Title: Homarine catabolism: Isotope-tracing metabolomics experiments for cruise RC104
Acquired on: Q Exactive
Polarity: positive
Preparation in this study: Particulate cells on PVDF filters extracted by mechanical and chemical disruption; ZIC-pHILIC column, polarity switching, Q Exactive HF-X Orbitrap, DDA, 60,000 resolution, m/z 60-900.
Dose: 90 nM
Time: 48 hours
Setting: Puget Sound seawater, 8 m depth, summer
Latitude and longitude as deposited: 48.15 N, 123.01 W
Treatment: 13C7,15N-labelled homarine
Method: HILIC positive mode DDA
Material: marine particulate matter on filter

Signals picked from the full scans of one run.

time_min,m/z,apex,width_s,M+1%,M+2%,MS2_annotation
2.40,100.0760,4.0e5,33,6,-,
2.40,199.0963,2.5e5,5,-,-,C10H15O4+
2.40,358.2067,2.5e5,5,-,-,
2.40,196.1542,2.3e5,5,-,-,
2.40,184.1331,1.7e5,5,-,-,
2.40,308.2064,1.7e5,5,-,-,
2.40,203.1389,1.7e5,6,-,-,
2.40,312.1649,1.5e5,5,-,-,
2.40,229.1069,1.4e5,6,-,-,
2.40,202.1436,1.4e5,5,-,-,
2.40,101.0600,1.3e5,5,-,-,
2.40,273.0732,1.3e5,5,-,-,
2.40,245.1382,1.2e5,5,-,-,
2.40,314.1805,1.0e5,5,-,-,
2.40,95.0859,1.0e5,7,-,-,
2.40,232.1541,1.0e5,5,-,-,
2.40,298.1492,1.0e5,3,-,-,
2.40,88.0398,9.5e4,6,-,-,
2.40,150.0760,9.4e4,6,-,-,
2.40,295.1648,8.9e4,5,-,-,
2.40,296.1702,8.7e4,5,-,-,
2.40,204.1230,8.5e4,5,-,-,
2.40,83.0497,8.3e4,3,-,-,
2.40,129.0546,8.2e4,3,-,-,
2.40,287.2325,8.2e4,6,-,-,
2.41,257.0993,1.5e6,6,11,-,
2.41,284.1701,7.8e5,6,10,3,C11H26NO7+
2.41,267.1435,2.7e5,6,-,-,C11H23O7+
2.41,206.1386,2.3e5,9,11,-,Dexpanthenol; C9H19NO4 [M+H]+
2.41,249.1331,1.0e5,6,-,-,C11H21O6+
2.48,257.1129,2.8e5,27,12,-,C11H17N2O5+
2.53,218.1103,2.1e5,11,-,-,
2.53,408.2225,1.1e5,18,21,-,
2.60,128.9535,1.4e5,172,-,-,
2.69,260.1127,2.2e5,30,-,-,C11H18NO6+
2.74,96.0448,4.9e5,29,5,-,
2.85,123.0554,2.1e5,31,-,-,
2.97,218.1103,2.0e5,34,-,-,
3.04,97.0400,1.5e5,31,-,-,
3.54,203.1390,8.9e4,48,-,-,C9H19N2O3+
3.62,210.0793,1.0e5,31,10,-,
3.81,252.1089,4.7e5,32,13,1,Deoxyadenosine; C10H13N5O3 [M+H]+
3.81,136.0617,1.5e5,33,7,4,
3.83,150.1124,1.9e6,41,6,1,
3.86,116.0708,8.0e4,30,9,-,
3.96,142.1226,1.4e5,32,-,-,C8H16NO+
3.98,121.0397,1.2e6,26,6,-,C6H5N2O+
3.98,170.1174,3.9e5,32,9,-,
3.98,188.1280,3.2e5,30,9,-,
3.98,233.1858,2.6e5,32,11,-,
4.00,139.0501,9.6e5,27,7,1,C6H7N2O2+
4.00,93.0451,1.0e5,29,8,-,
4.34,124.0394,1.1e6,31,7,1,
4.61,209.1032,7.0e5,28,9,-,C9H13N4O2+
4.64,254.1609,4.9e5,29,11,-,
4.64,214.0644,3.2e5,33,10,4,
4.64,192.0766,2.4e5,28,10,-,
4.64,226.1296,1.1e5,26,-,-,C9H16N5O2+
4.73,115.0868,1.1e5,29,7,-,
4.87,132.1019,2.1e5,29,7,-,C6H14NO2+
4.92,268.1037,1.4e6,33,14,3,
4.97,269.1008,8.3e4,32,-,-,
5.02,141.1133,7.9e4,30,-,-,
5.14,137.0587,7.1e5,26,-,-,
5.16,136.0617,9.3e6,30,9,5,C5H6N5+
5.16,139.0590,2.8e5,15,-,-,
5.16,140.0624,2.6e5,28,-,-,
5.18,139.0654,2.7e5,30,-,-,
5.21,141.0594,8.0e4,27,-,-,
5.23,138.0683,1.6e5,27,13,12,
5.25,198.0793,8.3e4,19,8,-,C6H16NO4S+
5.28,182.0811,2.6e5,28,9,-,C9H12NO3+
5.52,107.9671,1.5e5,79,-,-,
5.57,114.0664,3.0e5,23,4,-,
5.78,380.1911,9.6e4,42,-,-,
5.89,154.0531,3.1e5,23,-,-,
5.89,408.2224,1.6e5,42,25,-,
5.89,199.1109,1.0e5,20,11,-,
5.90,143.0654,8.6e5,12,-,-,
6.06,84.0643,2.4e5,51,-,-,
6.08,284.1966,2.4e5,172,-,-,
6.08,339.2639,2.0e5,339,-,-,
6.08,174.0218,1.8e5,23,-,-,C6H8NO3S+
6.08,119.0605,8.4e4,11,-,-,
6.09,143.0654,2.0e6,11,-,-,
6.12,100.0793,1.9e5,25,-,-,
6.12,145.6196,1.4e5,24,-,-,
6.12,146.5324,1.3e5,11,-,-,
6.12,168.0573,8.2e4,19,-,-,
6.13,138.0548,5.3e7,26,8,-,
6.13,204.1285,8.9e5,22,3,-,
6.13,143.0717,7.4e5,23,-,-,
6.13,148.0795,4.4e5,25,-,-,
6.13,94.0656,4.2e5,25,-,-,
6.13,196.1080,3.8e5,22,12,-,
6.13,139.0520,3.1e5,23,-,-,
6.13,100.0856,1.3e5,22,-,-,
6.13,64.0165,1.3e5,49,-,-,
6.13,147.0760,1.2e5,21,-,-,
6.13,102.0585,1.1e5,19,-,-,
6.13,146.1080,9.5e4,19,-,-,
6.15,145.0722,2.9e7,27,-,-,
6.15,145.0781,1.6e7,25,-,-,
6.15,101.0827,7.9e5,24,-,-,
6.15,203.1314,1.2e5,21,-,-,
6.17,100.0760,1.2e5,58,-,-,
6.17,141.0735,8.9e4,27,-,-,
6.20,146.0752,1.1e8,25,0,-,
6.20,144.0688,6.9e6,25,-,-,
6.20,144.0750,4.4e6,27,-,-,
6.20,142.0620,8.0e5,24,-,-,
6.20,125.0742,2.3e5,25,-,-,
6.20,203.1251,2.1e5,23,-,-,
6.20,141.0586,2.0e5,23,-,-,
6.20,146.5332,1.5e5,12,-,-,
6.20,140.0551,8.5e4,26,-,-,
6.20,147.0796,8.4e4,24,-,-,
6.21,142.0683,1.3e5,20,-,-,
6.25,146.0433,9.4e4,10,-,-,
6.28,90.0918,1.9e5,7,-,-,
6.28,146.1171,1.1e5,14,-,-,
6.40,61.0404,7.6e5,15,2,-,
6.46,90.0918,3.9e5,17,5,-,
6.67,144.9821,4.5e5,69,-,-,
6.70,166.0862,6.3e5,25,12,-,C9H12NO2+
6.70,120.0809,4.1e5,25,8,-,
6.79,144.9821,4.3e5,7,-,-,
6.79,118.1228,4.2e5,19,6,-,
6.87,188.0917,2.1e5,22,7,-,C8H14NO4+
6.92,155.0814,1.1e5,22,9,-,
6.96,145.0971,8.0e4,19,-,-,
7.04,137.0457,2.4e6,23,9,3,
7.04,182.1037,3.1e5,22,11,4,
7.04,159.0277,8.3e4,22,15,-,
7.06,118.0653,4.4e5,45,-,-,
7.06,138.0428,9.2e4,23,-,-,
7.25,144.1018,9.2e5,20,7,-,
7.25,212.1393,4.0e5,20,11,-,
7.25,120.1021,1.0e5,16,-,-,
7.28,168.1494,1.2e5,18,11,-,
7.30,84.0643,2.0e5,305,-,-,
7.32,128.9535,1.4e5,80,-,-,
7.32,124.0412,1.1e5,33,-,-,
7.37,127.0727,4.0e6,18,3,-,
7.37,128.0697,8.3e4,18,-,-,
7.39,285.1442,4.6e6,21,14,1,C13H20N2O5 [M+H]+
7.39,184.0638,9.7e4,18,-,-,C5H14NO4S+
7.44,76.0763,4.0e6,18,3,-,
7.44,144.9821,5.1e5,126,-,-,
7.51,112.0508,2.8e6,18,5,1,
7.51,116.0578,1.2e5,17,-,-,
7.54,157.0971,3.2e5,18,8,-,
7.54,113.0478,1.3e5,17,-,-,
7.56,132.1019,8.4e5,35,7,1,C6H14NO2+
7.58,106.0866,1.9e5,24,4,-,
7.58,160.0967,1.2e5,18,8,-,
7.60,86.0969,1.3e5,22,-,-,
7.63,152.0705,2.3e5,20,10,5,
7.72,119.0834,1.5e5,8,-,-,
7.79,179.0047,8.7e4,17,-,-,Arsenobetaine; C5H11AsO2 [M+H]+
7.81,213.0983,1.2e5,90,-,-,
7.81,89.1078,8.6e4,150,-,-,
7.83,174.1124,2.0e5,21,-,-,C8H16NO3+
7.87,64.0165,1.0e5,32,-,-,
7.89,118.0945,3.6e5,13,6,53,
7.94,118.0863,9.8e7,17,6,-,
7.94,119.0834,5.1e5,17,8,-,
7.94,204.1230,3.8e5,17,11,-,C9H18NO4+
7.94,176.1393,3.3e5,17,7,-,
7.94,141.0657,3.2e5,17,7,-,
7.94,117.7550,1.2e5,14,-,-,
7.94,118.4192,1.1e5,17,-,-,
7.96,62.0608,2.3e5,116,-,-,
7.96,133.0720,1.8e5,16,-,-,
7.96,118.4183,1.1e5,10,-,-,
7.96,155.0538,1.1e5,16,-,-,
7.96,118.1107,8.2e4,7,-,-,
7.98,124.0411,2.4e5,17,-,-,
7.98,190.1073,2.0e5,156,-,-,C8H16NO4+
7.98,86.0969,1.3e5,20,-,-,
7.98,242.1497,1.1e5,17,14,-,
8.01,268.1037,7.9e4,19,17,-,
8.05,152.0566,1.9e5,12,10,-,
8.11,166.1073,1.5e5,17,6,-,
8.13,198.0760,1.3e6,18,9,-,
8.16,150.0582,1.3e5,20,-,-,
8.18,137.0457,2.4e5,18,-,-,
8.25,160.0967,5.9e5,18,7,-,
8.27,218.1386,1.3e5,18,12,-,C10H20NO4+
8.42,213.0983,1.3e5,147,-,-,
8.44,138.0549,8.7e6,18,8,-,
8.49,146.0754,7.3e5,6,-,-,
8.49,145.0720,1.8e5,6,-,-,
8.51,347.1446,4.3e5,20,15,-,C14H23N2O8+
8.56,301.1392,1.6e5,20,14,-,C13H21N2O6+
8.56,174.1124,1.1e5,25,13,-,C8H16NO3+
8.58,122.0064,1.4e5,80,-,-,
8.65,112.0508,2.5e5,17,6,-,
8.65,244.0927,1.2e5,17,18,-,
8.67,97.0764,2.4e5,25,5,-,
